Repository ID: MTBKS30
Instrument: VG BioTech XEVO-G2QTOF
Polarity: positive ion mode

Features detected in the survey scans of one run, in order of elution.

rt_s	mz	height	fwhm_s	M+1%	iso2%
340	158.959	4.4e2	6	-	-
340	169.050	3.8e2	5	-	-
340	1071.520	3.0e2	8	-	-
340	417.238	2.6e2	15	-	-
340	110.020	2.2e2	8	-	-
340	1071.470	2.0e2	12	-	-
341	109.028	4.1e2	7	-	-
341	546.305	3.3e2	9	-	-
341	112.019	1.9e2	7	-	-
344	273.223	7.3e2	10	-	-
344	281.154	7.3e2	8	-	-
344	987.501	4.2e2	5	-	-
344	219.176	2.8e2	7	-	-
344	434.251	2.6e2	11	-	-
344	282.153	1.5e2	11	-	-
345	171.101	5.8e2	11	-	-
345	505.294	3.5e2	4	-	-
345	231.049	3.2e2	11	-	-
345	530.304	2.5e2	15	-	-
345	153.125	1.5e2	18	-	-
345	737.329	1.3e2	18	-	-
347	1088.482	7.2e2	6	-	-
347	591.281	3.5e2	7	-	-
347	1353.620	3.5e2	11	-	-
347	1351.580	2.5e2	12	-	-
347	413.208	1.8e2	16	-	-
347	1069.468	1.4e2	13	-	-
348	551.219	7.4e2	12	-	-
348	1115.421	6.5e2	8	-	-
348	1333.583	4.8e2	13	-	-
348	766.364	2.9e2	7	-	-
348	190.956	1.3e2	29	-	-
351	602.266	6.6e2	12	28	-
351	1135.449	6.3e2	9	-	-
351	151.075	4.9e2	12	-	-
351	973.545	4.1e2	10	87	-
351	1056.507	4.0e2	8	-	-
351	623.194	3.7e2	10	-	-
351	974.511	3.2e2	12	-	-
351	95.084	2.8e2	9	-	-
351	1009.555	2.7e2	12	-	-
351	571.229	2.6e2	10	-	-
351	991.516	2.3e2	17	-	-
353	284.173	6.5e2	15	-	-
353	973.523	6.3e2	15	-	-
353	532.315	4.6e2	12	-	-
353	623.204	3.4e2	12	-	-
353	434.230	2.6e2	11	-	-
353	1335.608	2.2e2	8	-	-
354	107.086	3.3e2	12	-	-
354	302.179	2.6e2	11	-	-
354	1164.486	1.3e2	8	-	-
356	501.250	2.4e2	13	-	-
358	455.282	2.6e2	8	-	-
358	219.172	2.6e2	18	-	-
358	311.201	1.8e2	5	-	-
358	733.375	1.6e2	8	-	-
358	147.121	1.3e2	8	-	-
359	534.336	2.5e2	8	-	-
359	147.115	2.1e2	33	-	-
359	285.179	1.8e2	6	-	-
359	130.007	1.7e2	2	-	-
360	530.309	7.7e2	7	43	-
360	423.292	5.7e2	5	-	-
360	209.154	2.9e2	6	-	-
360	457.294	1.7e2	14	-	-
360	990.544	1.3e2	3	-	-
360	459.308	4.0e2	6	-	-
360	707.361	3.3e2	7	-	-
360	112.017	3.3e2	14	-	-
360	574.288	3.2e2	13	-	-
360	440.290	2.8e2	3	-	-
360	293.209	1.8e2	16	-	-
360	163.039	1.6e2	7	-	-
360	149.928	1.4e2	15	-	-
360	765.372	2.3e2	3	-	-
360	442.319	1.6e2	8	-	-
360	443.308	1.4e2	11	-	-
362	546.302	4.8e2	7	42	-
362	521.291	4.1e2	7	-	-
362	587.333	2.8e2	7	-	-
362	650.308	1.6e2	7	-	-
363	431.228	5.7e2	8	-	-
363	431.215	5.7e2	11	-	-
363	290.602	4.9e2	6	-	-
363	312.116	3.7e2	7	-	-
363	989.511	3.6e2	7	-	-
364	548.336	6.2e2	8	-	-
364	1027.503	5.7e2	7	-	-
364	523.217	2.3e2	6	-	-
364	1025.473	2.2e2	7	-	-
364	545.259	1.6e2	15	-	-
366	130.964	2.7e2	8	-	-
367	453.264	5.7e2	3	-	-
367	479.378	2.8e2	1	-	-
367	135.080	2.7e2	9	-	-
367	169.972	2.2e2	5	-	-
367	437.272	1.6e2	3	-	-
367	523.195	3.4e2	2	-	-
367	219.179	3.1e2	6	-	-
